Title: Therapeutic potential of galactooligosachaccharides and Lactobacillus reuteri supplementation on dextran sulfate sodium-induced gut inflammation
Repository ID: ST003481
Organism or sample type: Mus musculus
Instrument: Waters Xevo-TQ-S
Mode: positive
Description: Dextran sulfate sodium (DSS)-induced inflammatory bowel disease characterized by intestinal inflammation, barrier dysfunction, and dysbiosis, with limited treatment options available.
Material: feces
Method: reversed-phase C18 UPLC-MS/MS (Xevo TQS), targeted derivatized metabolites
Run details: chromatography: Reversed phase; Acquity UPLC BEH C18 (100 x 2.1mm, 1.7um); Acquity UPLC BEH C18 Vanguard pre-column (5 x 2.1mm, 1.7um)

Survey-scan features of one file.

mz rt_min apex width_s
255.020 1.25 8.9e3 1
121.900 1.32 8.7e3 3
255.010 1.33 1.5e4 1
225.020 1.34 1.3e4 2
239.010 1.43 6.7e3 7
121.900 1.43 8.0e3 3
255.020 1.46 2.0e4 4
300.200 1.47 2.7e5 6
225.030 1.48 4.5e6 6
297.200 1.48 2.2e5 5
225.020 1.58 1.1e6 3
239.010 1.59 5.8e5 4
121.900 1.66 1.2e6 2
300.200 1.70 9.5e5 5
297.200 1.70 6.0e5 5
225.030 1.73 7.9e6 4
225.010 1.76 8.6e4 5
239.020 1.78 5.3e5 6
255.010 1.83 9.8e5 13
121.900 1.87 8.6e3 5
239.010 1.92 2.0e4 4
300.200 1.94 1.8e4 3
300.200 2.05 1.4e4 2
